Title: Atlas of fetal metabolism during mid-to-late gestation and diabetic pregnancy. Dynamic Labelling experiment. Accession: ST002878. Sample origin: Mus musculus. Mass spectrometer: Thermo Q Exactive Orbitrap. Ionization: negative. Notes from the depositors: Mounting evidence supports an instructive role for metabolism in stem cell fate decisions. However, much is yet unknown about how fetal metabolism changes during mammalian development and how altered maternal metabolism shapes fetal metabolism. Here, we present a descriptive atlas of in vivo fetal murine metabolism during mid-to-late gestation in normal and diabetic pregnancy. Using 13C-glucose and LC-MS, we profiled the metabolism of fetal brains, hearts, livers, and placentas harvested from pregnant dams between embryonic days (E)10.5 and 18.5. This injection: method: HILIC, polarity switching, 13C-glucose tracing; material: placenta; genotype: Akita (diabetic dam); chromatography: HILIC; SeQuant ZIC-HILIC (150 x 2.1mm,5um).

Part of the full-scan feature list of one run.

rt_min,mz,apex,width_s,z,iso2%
4.85,197.0919,1.7e4,15,-,-
4.85,177.0907,1.6e4,108,-,-
4.85,332.9235,1.5e4,17,-,-
4.89,353.9388,2.1e5,21,-,-
4.89,205.0817,2.1e5,18,-,-
4.89,337.9650,1.6e5,30,-,-
4.89,188.9807,1.1e5,15,-,-
4.89,415.9391,1.1e5,20,-,-
4.89,108.0188,8.7e4,24,-,-
4.89,103.0386,7.9e4,27,-,-
4.89,293.9756,7.3e4,27,-,-
4.89,433.1922,7.1e4,33,-,-
4.89,399.9650,5.6e4,23,-,-
4.89,307.0832,5.6e4,12,-,-
4.89,246.1086,5.2e4,21,-,-
4.89,309.9493,5.2e4,17,-,-
4.89,355.9367,4.7e4,21,-,-
4.89,127.0498,3.6e4,179,-,-
4.89,554.9991,3.6e4,20,-,-
4.89,321.9910,3.4e4,27,-,-
4.89,262.9028,3.1e4,17,-,-
4.89,161.0554,3.1e4,15,-,-
4.89,239.9671,2.9e4,20,-,-
4.89,266.9521,2.8e4,23,-,-
4.89,116.9536,2.7e4,40,-,-
4.89,471.0175,2.7e4,17,-,-
4.89,515.8944,2.7e4,12,-,-
4.89,197.8962,2.6e4,20,-,-
4.89,187.0604,2.5e4,127,-,-
4.89,244.9474,2.4e4,12,-,-
4.89,156.0650,2.4e4,40,-,-
4.89,348.8973,2.4e4,20,-,-
4.89,199.0601,2.2e4,108,-,-
4.89,275.9521,2.2e4,15,-,-
4.89,381.2017,2.2e4,108,-,-
4.89,96.9834,2.0e4,108,-,-
4.89,244.9307,2.0e4,20,-,-
4.94,152.0218,5.9e4,18,-,-
4.94,453.8949,5.5e4,15,-,-
4.94,437.9208,4.7e4,15,-,-
4.94,338.1081,4.3e4,21,-,-
4.94,570.9730,3.7e4,12,-,-
4.94,72.9917,3.0e4,43,-,-
4.94,150.0168,2.7e4,12,-,-
4.94,343.1132,2.5e4,17,-,-
4.94,398.8161,2.1e4,15,-,-
5.00,154.9459,9.6e4,36,-,-
5.00,108.0279,6.5e4,13,-,-
5.00,159.0050,2.3e4,24,-,-
5.00,138.0658,1.6e4,30,-,-
5.05,198.9906,8.4e4,53,-,-
5.05,301.0420,6.6e4,53,-,-
5.05,208.9846,5.7e4,19,-,-
5.05,302.0342,3.7e4,57,-,-
5.05,302.0539,3.5e4,13,-,-
5.05,226.9952,2.9e4,13,-,-
5.05,376.1169,2.2e4,22,-,-
5.05,166.0166,2.1e4,38,-,-
5.11,154.0495,1.9e5,20,-,-
5.11,136.0389,1.6e5,20,-,-
5.11,110.0597,1.2e5,20,-,-
5.11,192.0055,5.1e4,20,-,-
5.11,256.0585,4.9e4,16,-,-
5.11,138.9692,4.7e4,36,-,-
5.11,254.0331,2.8e4,17,-,-
5.11,132.9220,2.1e4,30,-,-
5.11,244.9048,2.0e4,26,-,-
5.11,326.1865,2.0e4,40,-,-
5.16,260.8788,1.7e5,42,-,-
5.16,292.1658,8.7e4,20,-,-
5.16,222.0971,6.2e4,30,-,-
5.16,212.0222,4.6e4,16,-,-
5.16,241.0930,3.7e4,26,-,-
5.16,247.9722,3.7e4,13,-,-
5.16,132.8663,3.4e4,20,-,-
5.16,329.9178,3.1e4,16,-,-
5.16,206.9101,2.5e4,30,-,-
5.16,185.1105,2.2e4,48,-,-
5.16,326.8504,2.1e4,30,-,-
5.16,211.0382,2.0e4,13,-,-
5.16,382.8167,1.6e4,16,-,-
5.22,88.0390,2.0e5,19,-,-
5.22,242.0772,1.7e5,20,-,-
5.22,163.0597,1.6e5,19,-,-
5.22,169.0006,8.2e4,19,-,-
5.22,131.0448,4.8e4,19,-,-
5.22,262.8770,2.9e4,36,-,-
5.22,121.0393,2.5e4,141,-,-
5.22,228.0867,2.4e4,13,-,-
5.22,245.0357,2.3e4,48,-,-
5.22,306.9132,2.2e4,13,-,-
5.22,187.9330,1.9e4,41,-,-
5.22,545.7018,1.8e4,23,-,-
5.22,133.0392,1.8e4,38,-,-
5.22,184.9281,1.6e4,40,-,-
5.22,126.9036,1.6e4,23,-,-
5.22,215.0549,1.5e4,26,-,-
5.27,216.0269,1.1e5,13,-,-
5.27,172.0367,9.1e4,16,-,-
5.27,280.0332,5.4e4,20,-,-
5.27,195.0528,4.2e4,13,-,-
5.27,270.0644,3.8e4,16,-,-
5.27,139.0418,3.3e4,13,-,-
5.27,117.0674,3.3e4,13,-,-
5.27,218.9835,3.2e4,20,-,-
5.27,177.0768,1.8e4,29,-,-
5.27,272.8458,1.7e4,33,-,-
5.33,391.5699,1.6e5,16,2,-
5.33,153.0291,1.6e5,20,-,-
5.33,784.1472,1.2e5,20,1,-
5.33,203.9071,8.3e4,51,-,-
5.33,281.0172,7.9e4,20,-,-
5.33,222.0195,7.8e4,73,-,-
5.33,498.7076,7.7e4,33,-,-
5.33,634.6209,4.7e4,30,-,-
5.33,290.0873,4.2e4,30,-,-
5.33,144.0651,3.8e4,20,-,-
5.33,325.8454,3.7e4,33,-,-
5.33,141.9533,3.5e4,33,-,-
5.33,212.8787,3.5e4,33,-,-
5.33,561.6760,3.3e4,30,-,-
5.33,636.6191,3.2e4,30,-,-
5.33,618.6474,3.2e4,26,-,-
5.33,255.0874,3.1e4,23,-,-
5.33,652.5928,2.7e4,30,-,-
5.33,124.0502,2.6e4,95,-,-
5.33,82.0396,2.6e4,69,-,-
5.33,127.0386,2.6e4,76,-,-
5.33,81.9686,2.5e4,30,-,-
5.33,403.7808,2.1e4,23,-,-
5.33,463.7566,2.1e4,23,-,-
5.33,155.9174,2.0e4,33,-,-
5.33,78.9655,1.9e4,102,-,-
5.33,196.9047,1.9e4,20,-,-
5.33,598.6638,1.8e4,16,-,-
5.33,335.8143,1.6e4,16,-,-
5.33,620.6454,1.5e4,26,-,-
5.38,496.7096,1.9e5,33,-,-
5.38,360.7959,1.7e5,36,-,-
5.38,416.7624,1.0e5,33,-,-
5.38,398.7903,8.6e4,36,-,-
5.38,258.1813,7.5e4,20,-,-
5.38,552.6755,7.3e4,30,-,-
5.38,269.8792,5.7e4,42,-,-
5.38,296.8229,5.3e4,26,-,-
5.38,650.5944,4.8e4,23,-,-
5.38,479.7306,4.7e4,30,-,-
5.38,392.7829,4.4e4,26,-,-
5.38,458.7540,4.3e4,30,-,-
5.38,495.7045,3.7e4,30,-,-
5.38,536.7027,3.5e4,26,-,-
5.38,238.8966,3.5e4,36,-,-
5.38,202.0822,3.4e4,38,-,-
5.38,344.8218,3.2e4,33,-,-
5.38,516.6797,2.7e4,30,-,-
5.38,425.7630,2.6e4,36,-,-
5.38,162.9523,2.4e4,30,-,-
5.38,326.8141,2.4e4,26,-,-
5.38,200.9079,2.2e4,30,-,-
5.38,482.7337,2.2e4,26,-,-
5.38,322.8403,2.1e4,33,-,-
5.38,772.5324,2.1e4,26,-,-
5.38,400.7885,2.0e4,30,-,-
5.38,674.6398,1.8e4,13,-,-
5.38,370.8035,1.8e4,30,-,-
5.38,403.9212,1.8e4,13,-,-
5.38,460.7521,1.7e4,23,-,-
5.38,156.0110,1.5e4,30,-,-
5.38,368.9319,1.4e4,20,-,-
5.43,432.7361,1.7e5,26,-,-
5.43,254.8706,1.6e5,33,-,-
5.43,342.8240,1.5e5,40,-,-
5.43,150.0407,1.2e5,16,-,-
5.43,474.7278,1.2e5,30,-,-
5.43,514.6813,1.2e5,30,-,-
5.43,98.9471,9.4e4,33,-,-
5.43,359.7912,9.0e4,30,-,-
5.43,439.7385,8.2e4,30,-,-
5.43,103.0022,7.5e4,20,-,-
5.43,480.7356,6.4e4,36,-,-
5.43,125.9584,6.1e4,36,-,-
5.43,612.6392,6.1e4,23,-,-
5.43,568.6495,6.0e4,26,-,-
5.43,476.7256,5.9e4,30,-,-
5.43,231.0200,5.7e4,54,-,-
5.43,401.7828,5.6e4,33,-,-
5.43,124.9866,5.2e4,29,-,-
5.43,378.7676,4.9e4,26,-,-
5.43,438.7697,4.7e4,26,-,-
5.43,163.0234,4.7e4,20,-,-
5.43,116.9624,4.6e4,77,-,-
5.43,133.0126,4.5e4,29,-,-
5.43,596.6651,4.5e4,30,-,-
5.43,536.7273,4.1e4,23,-,-
5.43,187.9966,4.0e4,13,-,-
5.43,343.8172,3.8e4,30,-,-
5.43,441.7364,3.7e4,30,-,-
5.43,554.6735,3.6e4,30,-,-
5.43,574.6835,3.1e4,23,-,-
5.43,359.9316,3.1e4,33,-,-
